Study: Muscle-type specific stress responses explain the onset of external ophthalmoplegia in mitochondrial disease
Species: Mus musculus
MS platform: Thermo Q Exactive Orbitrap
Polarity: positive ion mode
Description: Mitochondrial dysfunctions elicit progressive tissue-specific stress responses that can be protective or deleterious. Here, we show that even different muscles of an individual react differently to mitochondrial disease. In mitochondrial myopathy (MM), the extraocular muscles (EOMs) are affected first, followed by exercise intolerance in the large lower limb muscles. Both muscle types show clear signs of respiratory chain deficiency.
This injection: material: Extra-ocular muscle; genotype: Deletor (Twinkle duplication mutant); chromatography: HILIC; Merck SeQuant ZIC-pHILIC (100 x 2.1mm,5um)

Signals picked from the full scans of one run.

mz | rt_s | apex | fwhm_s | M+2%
97.028 | 632 | 2.4e5 | 7 | -
673.615 | 633 | 3.8e5 | 8 | -
125.000 | 634 | 1.8e6 | 12 | -
126.028 | 634 | 1.4e6 | 16 | -
395.073 | 634 | 1.3e6 | 16 | -
697.101 | 634 | 1.1e6 | 10 | -
64.526 | 634 | 1.1e6 | 12 | -
284.107 | 634 | 9.1e5 | 14 | -
262.103 | 634 | 6.7e5 | 10 | -
126.036 | 634 | 5.5e5 | 13 | -
86.096 | 634 | 4.9e5 | 12 | -
704.123 | 634 | 4.5e5 | 13 | -
383.124 | 634 | 4.4e5 | 12 | -
62.758 | 634 | 1.6e5 | 8 | -
751.095 | 636 | 2.1e6 | 14 | 35
104.107 | 636 | 1.4e6 | 13 | -
705.613 | 636 | 1.4e6 | 8 | 35
252.035 | 636 | 1.2e6 | 15 | -
634.594 | 636 | 1.2e6 | 12 | -
454.094 | 636 | 1.1e6 | 15 | -
633.154 | 636 | 9.2e5 | 10 | -
126.030 | 636 | 9.1e5 | 14 | -
125.984 | 636 | 8.8e5 | 12 | -
55.673 | 636 | 7.6e5 | 10 | -
645.102 | 636 | 7.4e5 | 12 | -
126.061 | 636 | 7.3e5 | 12 | -
736.121 | 636 | 7.1e5 | 6 | -
110.007 | 636 | 2.6e5 | 10 | -
258.092 | 637 | 1.9e6 | 12 | -
768.621 | 637 | 6.7e5 | 7 | -
643.607 | 637 | 4.9e5 | 9 | -
687.096 | 637 | 4.8e5 | 12 | -
69.563 | 637 | 4.7e5 | 14 | -
57.565 | 637 | 4.1e5 | 14 | -
58.064 | 637 | 4.1e5 | 12 | -
255.028 | 637 | 3.0e5 | 16 | -
768.121 | 638 | 1.9e6 | 10 | -
562.083 | 638 | 1.3e6 | 14 | -
251.023 | 638 | 9.1e5 | 13 | -
187.038 | 638 | 5.9e5 | 17 | -
